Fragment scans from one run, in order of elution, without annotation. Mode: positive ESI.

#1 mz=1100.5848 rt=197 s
594.325 = 100
1100.585 = 68
365.207 = 34
595.327 = 31
838.450 = 31
337.210 = 18
839.453 = 17
871.475 = 16
609.338 = 14
230.089 = 14
872.480 = 8
366.211 = 8
360.181 = 6
440.243 = 6

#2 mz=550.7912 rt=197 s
230.088 = 100
337.210 = 37
365.207 = 27
136.035 = 20
235.121 = 15
213.060 = 14
231.092 = 12
217.106 = 12
245.105 = 12
183.117 = 11
155.045 = 10
70.007 = 10
252.112 = 9
263.118 = 8

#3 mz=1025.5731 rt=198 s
827.434 = 100
828.438 = 49
1025.575 = 45
781.463 = 44
583.323 = 40
782.470 = 17
829.440 = 16
455.260 = 15
584.323 = 12
653.400 = 10
342.168 = 9
373.158 = 7
654.406 = 6
682.393 = 6

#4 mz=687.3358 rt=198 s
229.130 = 100
685.372 = 59
251.128 = 21
440.244 = 12
212.076 = 12
439.281 = 11
217.055 = 11
230.133 = 10
534.211 = 10
223.129 = 8
288.099 = 8
461.284 = 7
211.117 = 6
605.254 = 6

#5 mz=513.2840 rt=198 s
245.092 = 100
171.115 = 37
455.259 = 31
342.170 = 28
472.287 = 19
70.007 = 18
120.038 = 17
246.093 = 15
217.106 = 14
199.115 = 13
116.026 = 13
427.265 = 13
86.044 = 11
83.990 = 10

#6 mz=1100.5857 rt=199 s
594.324 = 100
1100.587 = 67
365.207 = 40
595.325 = 36
838.450 = 35
337.210 = 21
839.453 = 19
230.088 = 17
871.476 = 16
609.337 = 15
872.483 = 9
360.180 = 9
440.244 = 7
366.208 = 7

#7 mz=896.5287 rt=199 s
698.390 = 100
699.393 = 39
583.321 = 25
781.464 = 21
896.532 = 21
455.258 = 14
700.399 = 10
782.469 = 9
653.403 = 8
342.168 = 8
584.324 = 7
654.398 = 4
226.092 = 4
428.202 = 4

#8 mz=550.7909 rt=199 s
230.089 = 100
136.035 = 22
365.207 = 22
337.209 = 21
263.118 = 21
183.118 = 21
231.092 = 16
235.120 = 15
217.106 = 14
399.191 = 11
252.113 = 11
70.008 = 11
245.106 = 11
213.060 = 8

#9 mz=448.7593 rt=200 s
116.026 = 100
171.115 = 87
342.167 = 77
245.105 = 56
120.037 = 55
217.107 = 48
227.079 = 42
195.083 = 35
427.265 = 32
358.200 = 24
70.007 = 23
101.023 = 21
343.173 = 21
226.095 = 20

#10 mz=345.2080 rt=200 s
110.025 = 100
251.129 = 76
223.130 = 56
229.131 = 30
70.007 = 26
178.102 = 15
120.037 = 13
116.024 = 11
183.117 = 11
169.075 = 11
252.132 = 11
217.108 = 11
224.133 = 9
84.027 = 9

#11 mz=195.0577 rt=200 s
138.026 = 100
110.025 = 27
195.058 = 24
150.932 = 13
132.917 = 12
123.000 = 10
108.994 = 7
142.917 = 6
139.029 = 5
98.928 = 4
90.898 = 4
83.008 = 4
88.917 = 4
155.934 = 4

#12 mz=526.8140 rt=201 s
229.130 = 100
86.043 = 13
230.132 = 12
70.007 = 9
313.678 = 8
441.754 = 7
171.079 = 6
410.240 = 5
376.209 = 5
442.259 = 5
398.738 = 5
169.097 = 5
155.045 = 4
342.195 = 4

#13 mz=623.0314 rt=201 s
623.032 = 100
540.003 = 75
477.983 = 29
558.014 = 25
455.979 = 16
475.987 = 16
393.960 = 15
415.964 = 11
413.968 = 10
541.005 = 8
331.940 = 8
457.976 = 4
351.948 = 4
559.020 = 4

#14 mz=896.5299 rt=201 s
698.389 = 100
699.393 = 42
583.325 = 28
896.533 = 23
781.469 = 22
455.257 = 15
700.392 = 14
584.328 = 12
782.467 = 12
342.168 = 10
653.400 = 7
244.105 = 6
199.114 = 5
654.403 = 4

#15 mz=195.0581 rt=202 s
138.026 = 100
195.058 = 35
110.025 = 29
150.931 = 27
132.917 = 23
123.000 = 10
139.031 = 6
142.915 = 5
173.953 = 4
108.994 = 4
98.925 = 4
83.010 = 4
70.901 = 3
90.897 = 3

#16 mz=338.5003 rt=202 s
110.025 = 100
244.142 = 72
197.945 = 70
215.958 = 63
179.932 = 49
129.060 = 35
70.007 = 32
120.038 = 28
84.026 = 26
217.108 = 25
147.073 = 21
248.129 = 17
245.150 = 16
266.140 = 16

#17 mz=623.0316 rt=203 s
623.032 = 100
540.002 = 74
477.984 = 30
558.014 = 24
475.988 = 15
393.961 = 13
455.982 = 12
415.963 = 10
541.007 = 9
413.967 = 9
331.939 = 8
351.946 = 6
289.924 = 6
457.977 = 5

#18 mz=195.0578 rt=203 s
138.026 = 100
195.058 = 31
110.025 = 24
132.917 = 19
122.998 = 14
150.932 = 13
142.917 = 8
83.007 = 6
72.879 = 6
139.033 = 5
90.897 = 4
173.949 = 3
70.900 = 3
168.942 = 2

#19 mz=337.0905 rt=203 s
110.025 = 100
197.945 = 62
215.958 = 53
179.933 = 35
244.143 = 34
129.060 = 32
337.090 = 31
101.901 = 30
98.925 = 23
84.028 = 22
130.045 = 18
147.075 = 18
120.035 = 17
119.917 = 13

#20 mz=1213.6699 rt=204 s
594.326 = 100
1213.667 = 61
838.450 = 40
365.206 = 32
595.326 = 32
609.340 = 18
839.459 = 16
984.564 = 16
230.087 = 12
985.566 = 11
1001.509 = 10
337.212 = 9
596.326 = 8
399.194 = 7

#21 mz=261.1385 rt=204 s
98.926 = 100
116.940 = 45
120.037 = 30
134.956 = 29
101.901 = 15
200.987 = 12
185.963 = 10
110.024 = 8
182.977 = 6
156.989 = 6
84.027 = 6
194.984 = 6
188.115 = 6
215.959 = 6

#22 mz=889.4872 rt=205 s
383.218 = 100
627.351 = 37
229.130 = 27
384.222 = 22
889.487 = 20
628.353 = 15
286.158 = 13
263.119 = 11
245.105 = 11
217.107 = 10
360.179 = 8
399.193 = 6
235.120 = 5
530.295 = 5

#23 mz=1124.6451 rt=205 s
926.505 = 100
1124.641 = 80
583.323 = 62
827.432 = 59
781.466 = 56
927.509 = 53
880.534 = 35
828.435 = 35
584.332 = 23
782.474 = 23
455.259 = 21
342.168 = 19
928.510 = 17
881.539 = 16

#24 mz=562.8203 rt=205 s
245.092 = 100
199.115 = 67
344.167 = 51
171.116 = 51
342.171 = 45
455.256 = 41
227.078 = 31
70.007 = 29
199.080 = 27
246.095 = 23
486.269 = 19
120.038 = 17
472.283 = 17
345.169 = 16

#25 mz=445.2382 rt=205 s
136.035 = 100
229.130 = 81
217.108 = 46
235.120 = 43
383.219 = 40
245.106 = 37
155.046 = 32
286.158 = 24
399.193 = 22
70.006 = 15
263.118 = 12
137.039 = 11
127.043 = 11
173.098 = 11

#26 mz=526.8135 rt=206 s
229.130 = 100
230.135 = 14
70.007 = 13
86.044 = 12
313.678 = 8
441.753 = 7
442.254 = 7
523.335 = 7
398.733 = 6
183.119 = 6
155.045 = 6
525.265 = 5
376.210 = 5
171.079 = 5

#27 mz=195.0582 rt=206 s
138.026 = 100
195.058 = 35
110.025 = 29
150.932 = 24
132.917 = 23
122.999 = 18
139.028 = 7
142.917 = 7
72.879 = 6
83.007 = 5
98.926 = 5
108.992 = 4
155.935 = 4
70.901 = 4

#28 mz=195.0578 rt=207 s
138.027 = 100
110.025 = 34
195.058 = 27
132.918 = 18
150.931 = 14
139.029 = 11
122.998 = 11
90.896 = 9
83.005 = 8
155.941 = 5
142.913 = 5
108.992 = 4
72.883 = 4
148.936 = 4

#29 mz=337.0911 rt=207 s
110.025 = 100
197.945 = 67
215.958 = 56
179.932 = 53
70.007 = 28
101.901 = 23
120.037 = 22
147.075 = 22
244.144 = 21
337.094 = 18
119.916 = 18
129.062 = 18
130.044 = 17
84.029 = 15

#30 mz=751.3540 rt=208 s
751.355 = 100
86.043 = 2
233.103 = 2
449.152 = 2
229.131 = 2
70.008 = 2
326.156 = 2
272.140 = 2
564.267 = 2
428.211 = 2
360.181 = 2
244.105 = 2
608.277 = 1
261.136 = 1

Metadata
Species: Bacteroides thetaiotaomicron
MS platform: impact HD
Sample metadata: extract: 50% methanol-water; medium: diluted BHI; setting: anaerobic; treatment: coffee extract; time: 48 h; strain: VPI-5482
Data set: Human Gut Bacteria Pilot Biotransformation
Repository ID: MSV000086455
